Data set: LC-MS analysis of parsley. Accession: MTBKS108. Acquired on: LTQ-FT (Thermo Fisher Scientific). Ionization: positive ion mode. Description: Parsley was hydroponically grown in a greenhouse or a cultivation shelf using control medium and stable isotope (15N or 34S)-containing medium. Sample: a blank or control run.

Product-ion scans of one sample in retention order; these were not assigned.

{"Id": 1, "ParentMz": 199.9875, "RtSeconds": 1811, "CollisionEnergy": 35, "peakList": [[158.8591,999]]}

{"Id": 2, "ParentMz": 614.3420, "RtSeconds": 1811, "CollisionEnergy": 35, "peakList": [[265.0428,396],[371.2631,191],[372.3571,721],[391.9508,979],[453.1924,259],[463.2292,486],[546.9052,290],[557.7786,999],[568.1457,304],[570.1609,832],[572.9820,251],[573.6934,341],[584.7692,410],[589.3707,272],[591.0773,477],[597.0294,285]]}

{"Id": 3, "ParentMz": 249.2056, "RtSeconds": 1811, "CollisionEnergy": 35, "peakList": [[100.9277,49],[114.9540,356],[116.8462,155],[172.8896,999],[175.0191,117],[202.8154,54],[207.9010,69],[220.8725,89],[231.0469,150]]}

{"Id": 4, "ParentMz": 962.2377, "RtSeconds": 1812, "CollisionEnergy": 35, "peakList": [[881.6972,191],[892.3931,138],[900.3295,357],[923.8524,89],[925.8256,197],[933.5493,621],[943.3287,331],[944.5449,508],[946.7297,358],[955.1401,999]]}

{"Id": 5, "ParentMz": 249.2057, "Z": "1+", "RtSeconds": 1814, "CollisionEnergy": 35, "peakList": [[100.9096,88],[114.8613,294],[117.0158,175],[173.1814,999],[175.0423,51],[193.0383,65],[203.0658,52],[231.0399,162]]}

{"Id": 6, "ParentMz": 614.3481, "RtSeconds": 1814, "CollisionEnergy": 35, "peakList": [[379.9310,397],[451.2228,111],[471.7817,767],[538.4774,574],[551.1202,417],[567.6935,444],[577.1203,131],[577.8472,622],[579.0477,112],[585.7208,565],[586.7963,331],[590.8000,720],[593.2610,736],[595.8513,495],[596.8176,999],[598.8653,364]]}

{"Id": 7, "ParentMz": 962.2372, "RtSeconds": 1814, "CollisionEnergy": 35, "peakList": [[913.8445,107],[924.4479,308],[925.8303,999],[944.0818,105]]}

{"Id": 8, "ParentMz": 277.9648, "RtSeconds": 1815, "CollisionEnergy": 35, "peakList": [[165.0339,104],[177.0758,35],[191.0246,32],[220.9970,99],[233.0673,41],[236.8399,999],[242.3002,60],[254.9933,46],[259.3082,176],[259.9560,156],[266.2436,34]]}

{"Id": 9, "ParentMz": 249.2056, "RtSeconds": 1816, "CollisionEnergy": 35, "peakList": [[100.9906,114],[115.0773,220],[116.9620,120],[161.1695,51],[172.9454,999],[174.8150,107],[192.9295,41],[203.1388,61],[207.7883,47],[209.0466,31],[220.9391,32],[231.0169,148]]}

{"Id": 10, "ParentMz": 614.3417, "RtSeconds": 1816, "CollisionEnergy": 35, "peakList": [[227.9517,69],[255.9225,294],[308.1297,254],[442.1035,697],[523.3826,212],[536.5430,93],[568.0334,796],[569.6876,377],[572.8460,230],[577.9182,180],[581.1053,335],[581.8292,313],[588.1143,358],[595.7030,999],[596.9738,639]]}

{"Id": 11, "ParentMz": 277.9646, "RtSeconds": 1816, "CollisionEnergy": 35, "peakList": [[188.9589,32],[220.9236,30],[230.9086,50],[232.1873,70],[235.2081,999],[237.0554,726],[256.9110,145],[259.1761,160],[260.2830,136]]}

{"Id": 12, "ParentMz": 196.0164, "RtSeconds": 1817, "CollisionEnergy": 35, "peakList": [[110.1441,49],[138.0793,999],[139.0651,155],[151.0695,49],[152.0440,94],[154.9696,669],[167.8476,37],[178.0474,122]]}

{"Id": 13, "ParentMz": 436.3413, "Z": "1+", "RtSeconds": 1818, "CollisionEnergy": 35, "peakList": [[149.0606,56],[278.8921,46],[390.4737,210],[391.1413,999],[394.8223,70]]}

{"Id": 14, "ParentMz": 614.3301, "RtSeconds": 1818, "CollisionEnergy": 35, "peakList": [[309.1642,309],[358.3002,413],[476.8543,151],[540.7430,210],[545.7397,452],[553.7569,230],[561.4732,410],[568.0111,581],[572.8675,531],[576.7628,133],[578.0236,297],[579.0139,240],[580.6201,219],[583.9803,225],[585.8524,239],[588.7639,209],[590.8785,999],[595.8767,917],[596.8430,497],[599.0003,617]]}

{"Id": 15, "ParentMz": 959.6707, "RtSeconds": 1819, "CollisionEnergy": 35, "peakList": [[811.3428,294],[857.9843,513],[913.6859,999],[915.7164,344],[932.2126,992],[941.9142,529]]}

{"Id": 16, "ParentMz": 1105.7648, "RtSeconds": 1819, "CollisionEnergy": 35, "peakList": [[921.9298,999],[1000.2177,680]]}

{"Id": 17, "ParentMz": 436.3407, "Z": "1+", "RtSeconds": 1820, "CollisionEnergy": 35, "peakList": [[148.9346,46],[391.0361,999],[417.8781,31]]}

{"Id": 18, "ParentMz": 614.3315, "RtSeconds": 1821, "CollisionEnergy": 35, "peakList": [[355.9185,178],[401.9326,74],[433.8575,408],[490.1010,676],[527.4761,279],[536.6293,286],[554.9782,271],[559.1912,220],[560.8745,184],[565.8445,250],[567.0554,219],[567.9326,679],[570.0346,157],[576.8776,135],[578.2610,594],[583.2597,454],[589.0068,426],[595.7764,999],[596.9063,335]]}

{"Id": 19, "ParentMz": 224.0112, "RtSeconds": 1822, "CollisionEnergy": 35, "peakList": [[152.0372,131],[153.0606,82],[165.1096,67],[181.9317,62],[183.0160,999],[200.9189,60],[205.1049,42],[206.1853,85],[207.1346,210],[208.0150,124]]}

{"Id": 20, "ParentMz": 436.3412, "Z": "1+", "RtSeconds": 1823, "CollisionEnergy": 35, "peakList": [[149.0611,63],[260.7163,35],[390.4105,121],[391.1175,999],[395.0214,70]]}

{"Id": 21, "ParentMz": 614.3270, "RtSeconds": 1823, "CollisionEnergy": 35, "peakList": [[311.3130,355],[331.2678,295],[381.3148,189],[485.0184,311],[493.8439,101],[508.6935,627],[530.1445,352],[567.8438,999],[569.6368,296],[573.0588,317],[573.9301,415],[578.8057,397],[586.4619,57],[587.8716,270],[595.7234,171],[596.8336,489],[599.7578,154],[603.7236,145],[614.3179,221]]}

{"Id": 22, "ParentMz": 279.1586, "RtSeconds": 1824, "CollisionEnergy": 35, "peakList": [[149.0068,352],[166.9891,268],[201.2092,41],[204.9510,999],[261.1639,122]]}

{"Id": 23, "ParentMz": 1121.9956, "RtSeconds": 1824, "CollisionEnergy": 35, "peakList": [[583.8586,52],[648.2377,33],[666.3078,61],[678.1748,46],[766.0425,87],[778.1536,137],[790.1500,66],[858.3046,36],[878.1736,207],[879.1691,43],[890.1326,163],[890.9266,59],[990.2646,999],[991.0161,158]]}

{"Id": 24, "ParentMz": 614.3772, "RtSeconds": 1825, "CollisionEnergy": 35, "peakList": [[516.5386,77],[518.2691,192],[523.7512,210],[534.7802,366],[544.6506,87],[567.6403,45],[569.8251,152],[570.9193,437],[572.8530,145],[577.9886,275],[579.1024,61],[590.9318,108],[596.1046,999],[597.1290,200],[597.9405,123],[610.1674,627]]}

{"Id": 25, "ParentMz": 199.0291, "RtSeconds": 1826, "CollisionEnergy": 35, "peakList": [[67.0768,65],[68.9523,175],[70.9785,41],[72.0629,78],[79.0003,54],[81.0376,230],[82.9850,303],[85.9753,59],[93.0432,160],[95.1075,184],[96.9192,394],[100.1299,106],[107.0401,178],[109.0072,40],[111.1062,175],[114.0059,98],[121.0601,155],[122.0811,44],[124.0645,43],[125.0577,57],[128.1317,91],[135.0300,35],[139.0805,48],[157.9745,999],[163.2078,58],[180.1268,44],[181.1333,80]]}

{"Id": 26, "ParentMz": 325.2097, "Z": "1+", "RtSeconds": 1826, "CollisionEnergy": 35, "peakList": [[268.2611,535],[269.2014,999],[307.2917,43]]}

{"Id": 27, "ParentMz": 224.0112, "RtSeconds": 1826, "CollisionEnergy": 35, "peakList": [[152.1622,130],[153.0897,151],[165.2127,32],[179.9289,31],[182.8438,999],[200.8355,167],[206.8692,262],[208.0615,142]]}

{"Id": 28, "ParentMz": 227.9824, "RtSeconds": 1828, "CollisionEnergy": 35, "peakList": [[186.9579,999]]}

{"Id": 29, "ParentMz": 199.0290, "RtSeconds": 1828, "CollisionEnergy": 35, "peakList": [[66.9886,48],[68.8977,132],[70.9793,53],[71.9640,51],[78.9581,63],[80.9916,158],[81.9185,39],[82.9581,248],[85.9797,46],[93.0297,107],[95.0591,108],[97.0612,286],[100.0472,87],[106.9987,166],[109.0435,40],[111.0732,193],[114.1094,75],[121.0490,150],[125.0300,59],[128.1235,63],[156.0784,32],[157.8695,999],[181.0856,46]]}

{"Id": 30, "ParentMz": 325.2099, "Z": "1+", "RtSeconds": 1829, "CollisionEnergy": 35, "peakList": [[212.0873,39],[213.1903,32],[268.1378,499],[269.1787,999]]}
